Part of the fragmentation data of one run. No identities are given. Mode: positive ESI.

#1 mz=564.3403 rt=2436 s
# dominant [over 60%]
219.174
# major [25 to 60%]
260.164 346.175
# trace [up to 5%]
303.169

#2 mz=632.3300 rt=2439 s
# dominant [over 60%]
163.038 576.270
# major [25 to 60%]
520.334
# minor [5 to 25%]
147.053 265.255 347.387 463.958 547.268 586.918 613.707

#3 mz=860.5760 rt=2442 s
# dominant [over 60%]
675.543
# major [25 to 60%]
762.511 773.550
# minor [5 to 25%]
653.568 674.559 772.530 801.635 804.408 817.404 842.079

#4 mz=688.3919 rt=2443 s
# dominant [over 60%]
406.298 503.614 631.526
# major [25 to 60%]
342.165 470.174 530.491 603.001 616.538 630.915 660.330

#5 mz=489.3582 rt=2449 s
# dominant [over 60%]
471.360 472.329
# major [25 to 60%]
350.330
# minor [5 to 25%]
208.006 388.253 406.291 473.346
# trace [up to 5%]
206.028 351.375 436.344

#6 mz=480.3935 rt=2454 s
# dominant [over 60%]
435.341
# minor [5 to 25%]
434.317 462.302
# trace [up to 5%]
417.332 420.306 436.415 463.343

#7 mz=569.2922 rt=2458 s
# dominant [over 60%]
457.168
# minor [5 to 25%]
401.106 513.230
# trace [up to 5%]
345.044 569.292

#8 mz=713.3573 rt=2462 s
# dominant [over 60%]
592.707 614.585 650.377 670.433 694.490 696.695
# major [25 to 60%]
571.598 589.589 591.204 627.945

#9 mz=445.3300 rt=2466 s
# dominant [over 60%]
428.340
# major [25 to 60%]
362.340
# minor [5 to 25%]
170.080 206.045 307.222 427.379 429.316
# trace [up to 5%]
139.176 240.301 306.322

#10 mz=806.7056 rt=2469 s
# dominant [over 60%]
435.387
# major [25 to 60%]
665.583 748.726 788.598
# minor [5 to 25%]
184.045 538.287 621.516 719.469 747.571 763.574

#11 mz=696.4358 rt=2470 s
# dominant [over 60%]
595.347
# major [25 to 60%]
651.364
# minor [5 to 25%]
412.039 653.520 677.537 678.578 679.389
# trace [up to 5%]
440.269 568.891 577.685

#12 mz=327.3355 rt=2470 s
# dominant [over 60%]
98.984
# major [25 to 60%]
174.991
# minor [5 to 25%]
153.069 164.922 233.036
# trace [up to 5%]
109.101 309.220

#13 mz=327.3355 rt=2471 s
# dominant [over 60%]
250.953
# minor [5 to 25%]
267.020 281.219 299.196 309.351
# trace [up to 5%]
133.150 221.168 227.156 253.260 263.206

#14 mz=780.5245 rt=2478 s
# dominant [over 60%]
639.509
# major [25 to 60%]
762.511
# minor [5 to 25%]
183.987 648.526 682.544 693.631 719.563 720.426 721.579 737.525

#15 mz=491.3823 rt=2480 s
# dominant [over 60%]
408.284 474.331
# major [25 to 60%]
208.069 350.341 473.347
# minor [5 to 25%]
127.012 181.059 210.085 222.086 390.273

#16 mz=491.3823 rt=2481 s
# dominant [over 60%]
446.288 473.338 474.314
# minor [5 to 25%]
208.099 350.368 408.402 445.307 455.467
# trace [up to 5%]
307.308 403.319

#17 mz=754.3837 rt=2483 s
# dominant [over 60%]
184.073
# minor [5 to 25%]
168.834 185.075 281.942 482.207 659.876
# trace [up to 5%]
112.142 231.102 562.331

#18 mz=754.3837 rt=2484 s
# dominant [over 60%]
184.020 613.589 655.508 695.641 735.427 736.560
# major [25 to 60%]
612.599 614.508 656.655 711.606

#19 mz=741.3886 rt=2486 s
# dominant [over 60%]
681.532
# major [25 to 60%]
680.567 682.396 722.569 723.648
# minor [5 to 25%]
184.066 463.235 537.534 599.634 678.697

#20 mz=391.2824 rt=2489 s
# dominant [over 60%]
149.044 279.215 373.329
# minor [5 to 25%]
71.087 113.127 167.055 236.222 261.164 321.262 333.763

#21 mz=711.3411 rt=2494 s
# dominant [over 60%]
694.400
# major [25 to 60%]
650.307 692.584 693.643
# minor [5 to 25%]
254.992 547.448 572.433 613.374 655.315 665.563

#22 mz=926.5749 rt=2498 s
# dominant [over 60%]
839.456
# major [25 to 60%]
509.203
# minor [5 to 25%]
142.947 511.217 666.512
# trace [up to 5%]
124.938 283.018 286.989 737.514 840.460

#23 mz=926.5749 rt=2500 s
# dominant [over 60%]
839.441
# minor [5 to 25%]
287.027 666.583 840.434 908.599
# trace [up to 5%]
665.606 746.482 841.537 868.396 907.691

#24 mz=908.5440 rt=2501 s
# dominant [over 60%]
724.578
# major [25 to 60%]
649.576 824.570
# minor [5 to 25%]
723.595
# trace [up to 5%]
650.578 667.505 720.674 725.400 811.711 891.597

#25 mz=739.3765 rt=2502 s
# dominant [over 60%]
720.527 721.610 730.521
# major [25 to 60%]
173.038 184.022 449.536 640.597 675.614 694.324 702.625

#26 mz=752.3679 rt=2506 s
# dominant [over 60%]
653.610 692.609
# major [25 to 60%]
611.714 631.629 733.472 734.649
# minor [5 to 25%]
184.013 450.358 654.473 667.184

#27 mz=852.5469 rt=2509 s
# dominant [over 60%]
183.997 667.557
# major [25 to 60%]
765.565
# minor [5 to 25%]
666.696 747.601 834.524
# trace [up to 5%]
634.304 649.649 665.575 767.528

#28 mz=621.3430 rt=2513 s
# dominant [over 60%]
415.153
# minor [5 to 25%]
224.951 229.002 238.986 337.163 433.256 565.292
# trace [up to 5%]
161.021 281.077 509.187

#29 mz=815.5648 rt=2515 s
# dominant [over 60%]
184.073 198.973 465.234 487.217 509.203
# minor [5 to 25%]
124.938 324.039 485.206 545.233 717.479

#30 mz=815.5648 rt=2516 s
# dominant [over 60%]
198.912 797.637
# major [25 to 60%]
465.268 674.523 691.356 717.435 756.650 772.515
# minor [5 to 25%]
599.757 728.782

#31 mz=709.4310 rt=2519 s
# dominant [over 60%]
528.546 618.221 672.600
# major [25 to 60%]
475.324 586.503 589.521 649.418 690.619 691.407 692.479

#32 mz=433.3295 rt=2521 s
# dominant [over 60%]
275.093 289.076 320.847
# major [25 to 60%]
127.095 141.079 322.922
# minor [5 to 25%]
85.101 149.017 293.154 307.167

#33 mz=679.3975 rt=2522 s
# dominant [over 60%]
633.505 660.546
# major [25 to 60%]
322.372 339.932 423.163 433.667 449.390 511.113 607.781 661.506

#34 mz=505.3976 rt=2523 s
# dominant [over 60%]
487.449
# major [25 to 60%]
488.358
# minor [5 to 25%]
407.205 419.853 445.400 446.934 460.338 463.425 478.336 489.213

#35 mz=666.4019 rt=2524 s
# dominant [over 60%]
621.309
# major [25 to 60%]
509.185
# minor [5 to 25%]
227.200 271.205 279.114 281.283 335.176 433.152 453.122 565.246

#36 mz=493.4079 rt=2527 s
# dominant [over 60%]
448.254
# minor [5 to 25%]
437.234 447.321 475.306
# trace [up to 5%]
339.335 421.462 449.264 450.161 451.194 476.345

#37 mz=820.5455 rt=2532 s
# dominant [over 60%]
183.986
# minor [5 to 25%]
496.352 761.449
# trace [up to 5%]
459.258 460.321 478.237 481.283 482.254 635.587 802.405

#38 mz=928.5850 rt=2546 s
# dominant [over 60%]
286.990
# minor [5 to 25%]
287.993 623.501
# trace [up to 5%]
95.085 268.979 305.000 313.272 509.202 510.206 766.444

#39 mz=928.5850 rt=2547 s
# dominant [over 60%]
286.930 623.536
# minor [5 to 25%]
287.918 664.560
# trace [up to 5%]
663.567 671.322 672.341 841.581 883.579 910.556

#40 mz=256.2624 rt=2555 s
# dominant [over 60%]
238.241
# major [25 to 60%]
74.077 88.090 102.112 220.175
# minor [5 to 25%]
108.922 170.120 172.121 196.112 221.170

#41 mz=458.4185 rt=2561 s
# dominant [over 60%]
325.271 458.414
# major [25 to 60%]
174.082
# minor [5 to 25%]
326.312 440.423
# trace [up to 5%]
156.179 175.142 376.337 441.354 442.356

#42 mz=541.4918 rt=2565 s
# dominant [over 60%]
523.420 524.481
# minor [5 to 25%]
201.088 339.128 381.215 458.396 481.171 486.190 506.247 534.733

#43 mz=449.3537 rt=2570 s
# dominant [over 60%]
141.016 290.139 291.162 308.197 309.155 431.361
# major [25 to 60%]
142.058 289.270 307.196 377.393

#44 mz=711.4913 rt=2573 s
# dominant [over 60%]
262.252 263.256
# major [25 to 60%]
264.258
# minor [5 to 25%]
119.085 155.010 250.253 251.256 265.271 280.264 281.267

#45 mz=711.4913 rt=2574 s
# dominant [over 60%]
529.522 530.505 531.623
# major [25 to 60%]
262.298 263.277 264.281 532.608 547.552 548.702
# minor [5 to 25%]
549.602

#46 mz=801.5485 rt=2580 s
# dominant [over 60%]
742.612 783.582
# major [25 to 60%]
184.086 714.515
# minor [5 to 25%]
313.149 545.387 568.641 703.551 758.348 767.604

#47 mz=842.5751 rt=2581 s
# dominant [over 60%]
622.442
# major [25 to 60%]
662.426 824.632
# minor [5 to 25%]
183.957 524.437 623.445 657.699 783.514 806.656
# trace [up to 5%]
825.685

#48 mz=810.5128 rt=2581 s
# dominant [over 60%]
184.073
# minor [5 to 25%]
185.076 207.997 625.508
# trace [up to 5%]
95.086 124.998 264.267 313.268 314.275 712.535

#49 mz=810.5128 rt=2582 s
# dominant [over 60%]
625.506
# minor [5 to 25%]
623.511 624.557
# trace [up to 5%]
184.008 314.362 626.435 669.645 712.635 723.484 792.663

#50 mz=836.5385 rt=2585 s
# dominant [over 60%]
651.579 836.532
# major [25 to 60%]
749.469
# minor [5 to 25%]
415.145 509.360 623.691 714.436 738.667 790.497 818.523

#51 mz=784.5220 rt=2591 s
# dominant [over 60%]
184.073
# major [25 to 60%]
219.173 686.427
# minor [5 to 25%]
151.930 163.111 203.142 220.176 260.164 347.181 616.316

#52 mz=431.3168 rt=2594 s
# dominant [over 60%]
348.310 414.330
# major [25 to 60%]
206.072
# minor [5 to 25%]
170.033 226.257 228.115 343.114 415.350
# trace [up to 5%]
121.101 416.730

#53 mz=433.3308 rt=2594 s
# dominant [over 60%]
208.070 350.242 416.289
# major [25 to 60%]
98.984
# minor [5 to 25%]
170.096 210.950 226.253 292.299 349.248
# trace [up to 5%]
207.076

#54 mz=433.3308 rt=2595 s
# dominant [over 60%]
416.300
# major [25 to 60%]
350.252
# minor [5 to 25%]
206.943 208.095 226.204 234.138 415.332 417.266 428.014
# trace [up to 5%]
275.190

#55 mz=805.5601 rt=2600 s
# dominant [over 60%]
152.006 219.174 370.173
# major [25 to 60%]
241.156 588.339
# trace [up to 5%]
203.142 270.183 382.174 683.891

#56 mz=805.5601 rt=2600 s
# dominant [over 60%]
588.318
# major [25 to 60%]
370.104
# minor [5 to 25%]
241.126
# trace [up to 5%]
219.141 589.278

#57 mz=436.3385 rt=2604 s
# dominant [over 60%]
98.984 154.122 171.149
# major [25 to 60%]
155.126 172.152
# minor [5 to 25%]
109.101 149.023 210.949 212.946
# trace [up to 5%]
324.202

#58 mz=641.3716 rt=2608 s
# dominant [over 60%]
194.992 578.564 623.602
# major [25 to 60%]
395.272 596.542
# minor [5 to 25%]
365.296 383.235 584.079 622.713 632.359

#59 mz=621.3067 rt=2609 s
# dominant [over 60%]
621.304
# major [25 to 60%]
433.129 565.257
# minor [5 to 25%]
271.271 335.030 377.136 509.172
# trace [up to 5%]
241.154 279.015 351.212

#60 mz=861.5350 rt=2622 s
# dominant [over 60%]
763.454
# minor [5 to 25%]
254.010 270.229 287.238 288.247 313.272 314.274 344.265 601.507 818.151

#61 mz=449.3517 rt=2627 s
# dominant [over 60%]
141.132 142.122 290.252 291.165 431.425
# major [25 to 60%]
289.332 308.189 309.185
# minor [5 to 25%]
149.102 313.390

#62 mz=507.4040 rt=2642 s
# dominant [over 60%]
205.069 237.040 341.209 443.768
# major [25 to 60%]
168.977

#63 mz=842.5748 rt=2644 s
# dominant [over 60%]
625.573 824.529
# major [25 to 60%]
623.701 624.625
# minor [5 to 25%]
184.002 288.308 313.255 537.370 622.514 657.587

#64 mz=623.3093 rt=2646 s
# dominant [over 60%]
313.260
# minor [5 to 25%]
131.034 157.088 159.135 171.044 185.181 201.199 239.247 311.272 367.336

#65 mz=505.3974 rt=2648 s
# dominant [over 60%]
487.518 488.433 489.131
# major [25 to 60%]
417.480
# minor [5 to 25%]
139.098 335.323 401.009 412.116 447.372 460.552

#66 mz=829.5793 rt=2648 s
# dominant [over 60%]
184.073 219.174
# minor [5 to 25%]
185.076 215.042 305.949 329.818 629.535 737.414
# trace [up to 5%]
773.729

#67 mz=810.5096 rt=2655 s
# dominant [over 60%]
669.523 712.540
# major [25 to 60%]
625.607
# minor [5 to 25%]
183.937 314.188 544.183 624.799 627.704 670.220 671.587

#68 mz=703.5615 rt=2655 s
# dominant [over 60%]
184.081
# minor [5 to 25%]
311.231 436.272 615.683 630.393
# trace [up to 5%]
170.065 423.345 494.325 541.370 605.513

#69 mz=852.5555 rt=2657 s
# dominant [over 60%]
765.442
# major [25 to 60%]
184.073
# minor [5 to 25%]
341.303 437.201 509.202 667.525
# trace [up to 5%]
91.054 142.947 276.333 754.476

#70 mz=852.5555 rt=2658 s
# dominant [over 60%]
765.643
# major [25 to 60%]
766.615
# minor [5 to 25%]
566.849 737.508 809.885 834.769 835.628
# trace [up to 5%]
296.208 588.311 740.705

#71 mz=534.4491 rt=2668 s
# dominant [over 60%]
516.456
# minor [5 to 25%]
212.036 284.275 311.173 338.317 432.475 479.216 489.470 514.116 517.617

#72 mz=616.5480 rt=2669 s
# dominant [over 60%]
553.499
# major [25 to 60%]
571.429
# trace [up to 5%]
287.208 359.079 419.503 440.426 477.131 567.345 598.317 599.411

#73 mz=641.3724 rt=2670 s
# dominant [over 60%]
623.642
# major [25 to 60%]
341.360
# minor [5 to 25%]
195.003 383.269 575.465 583.649 596.464 606.510 624.627 633.053

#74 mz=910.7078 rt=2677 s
# dominant [over 60%]
648.478 649.519 650.550 725.530
# minor [5 to 25%]
282.890 284.012 285.036 628.533 647.523 892.616

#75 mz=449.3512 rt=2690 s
# dominant [over 60%]
290.043 291.161
# major [25 to 60%]
141.096 142.121 288.977
# minor [5 to 25%]
85.056 99.075 143.129 308.219 309.190

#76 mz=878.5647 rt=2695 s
# dominant [over 60%]
184.041
# major [25 to 60%]
791.422
# minor [5 to 25%]
550.429 568.513 819.537
# trace [up to 5%]
640.018 792.378

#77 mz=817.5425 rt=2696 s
# dominant [over 60%]
219.202 744.576
# major [25 to 60%]
688.115
# minor [5 to 25%]
526.296 576.304 632.336 688.724 693.452 743.816 799.759

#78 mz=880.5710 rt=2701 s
# dominant [over 60%]
183.935
# minor [5 to 25%]
185.068 186.077 695.512
# trace [up to 5%]
552.309 569.549 570.353 696.136 765.345 784.318

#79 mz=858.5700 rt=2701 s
# dominant [over 60%]
184.073 207.997
# major [25 to 60%]
673.509
# minor [5 to 25%]
110.020 120.966 209.001 210.002 651.531 775.278 841.318

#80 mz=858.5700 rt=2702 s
# dominant [over 60%]
673.503
# major [25 to 60%]
760.505 771.438
# minor [5 to 25%]
651.385 679.621 723.498 748.929 795.684 798.793 841.559

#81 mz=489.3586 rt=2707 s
# dominant [over 60%]
472.373
# major [25 to 60%]
350.431 471.370
# minor [5 to 25%]
206.157 208.093 388.364 406.400 407.393 473.292
# trace [up to 5%]
351.385

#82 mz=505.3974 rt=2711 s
# dominant [over 60%]
460.232
# major [25 to 60%]
487.490
# minor [5 to 25%]
262.132 289.129 324.064 338.047 393.292 427.212 459.358 464.376

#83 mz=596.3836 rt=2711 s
# dominant [over 60%]
439.203 495.265
# minor [5 to 25%]
383.140 551.328

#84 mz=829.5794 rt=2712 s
# dominant [over 60%]
184.073 219.173
# minor [5 to 25%]
185.076 439.191
# trace [up to 5%]
166.819 191.239 228.745 281.721 449.010 495.256

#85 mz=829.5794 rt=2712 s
# dominant [over 60%]
742.425 811.671
# major [25 to 60%]
379.153 469.240 632.684 802.395
# minor [5 to 25%]
184.036 495.600 688.624 770.808

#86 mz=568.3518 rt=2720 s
# dominant [over 60%]
550.401
# major [25 to 60%]
428.215 429.106
# minor [5 to 25%]
149.010 244.021 275.726 312.309 513.339 532.454 540.207

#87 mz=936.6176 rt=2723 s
# dominant [over 60%]
795.585 918.838
# major [25 to 60%]
552.427 697.651 751.706 909.737 919.841
# minor [5 to 25%]
595.216 764.435 893.378

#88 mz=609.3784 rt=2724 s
# dominant [over 60%]
553.437 591.399
# major [25 to 60%]
327.182 355.315 406.445
# minor [5 to 25%]
275.297 296.816 341.218 371.005 511.469

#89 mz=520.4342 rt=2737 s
# dominant [over 60%]
485.287 502.495
# major [25 to 60%]
351.184 433.365 434.856 448.363 464.041 504.021
# minor [5 to 25%]
462.472 478.222

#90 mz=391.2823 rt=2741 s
# dominant [over 60%]
329.300 373.417 375.346
# major [25 to 60%]
167.061 224.125 304.211 334.880 363.301 374.377
# minor [5 to 25%]
279.149

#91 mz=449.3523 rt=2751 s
# dominant [over 60%]
290.095 291.166
# major [25 to 60%]
141.040 142.137 289.078 431.380
# minor [5 to 25%]
85.038 308.206 309.216 313.268

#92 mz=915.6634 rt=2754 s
# dominant [over 60%]
469.269
# minor [5 to 25%]
730.520 731.492 755.547 829.392 830.559 880.703 897.759
# trace [up to 5%]
818.702 856.634

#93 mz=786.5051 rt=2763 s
# dominant [over 60%]
645.523
# minor [5 to 25%]
601.542 688.613 743.586
# trace [up to 5%]
385.309 602.397 647.599 663.628 727.682 768.772

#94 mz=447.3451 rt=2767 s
# dominant [over 60%]
289.052
# major [25 to 60%]
141.080
# minor [5 to 25%]
85.094 99.079 307.144
# trace [up to 5%]
149.030

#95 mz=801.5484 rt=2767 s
# dominant [over 60%]
742.580 784.105
# major [25 to 60%]
269.278 532.192 618.675 627.710 703.699 723.756 736.028 741.462

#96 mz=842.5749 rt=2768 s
# dominant [over 60%]
842.574
# major [25 to 60%]
184.112 783.456
# minor [5 to 25%]
538.099 624.592 625.646 657.744 698.708 806.776 824.440

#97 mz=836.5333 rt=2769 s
# dominant [over 60%]
651.656
# minor [5 to 25%]
649.516 650.903 653.435 738.557 749.595 777.500 818.622
# trace [up to 5%]
339.241 776.801

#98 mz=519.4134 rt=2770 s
# dominant [over 60%]
501.500
# minor [5 to 25%]
255.299 281.071 331.300 353.725 459.462 463.184 491.658 502.547 503.350

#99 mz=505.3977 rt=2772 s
# dominant [over 60%]
460.390 487.577
# major [25 to 60%]
473.357
# minor [5 to 25%]
168.032 310.278 379.198 407.218 423.424 433.456 457.504

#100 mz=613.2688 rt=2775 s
# dominant [over 60%]
327.293
# minor [5 to 25%]
269.255 291.332 343.285 405.250 595.906
# trace [up to 5%]
171.133 199.175 203.186 577.559

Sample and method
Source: Mus musculus
Mass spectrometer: LTQ Orbitrap Velos
Method: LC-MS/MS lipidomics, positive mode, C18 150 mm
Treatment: wild-type West Nile virus
Time: 6 days
Strain: C57BL/6J
Material: brain cortex
Extract: MPLEx chloroform/methanol, lipid phase
Dataset: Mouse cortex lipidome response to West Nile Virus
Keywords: omics, lipidomics, WNV
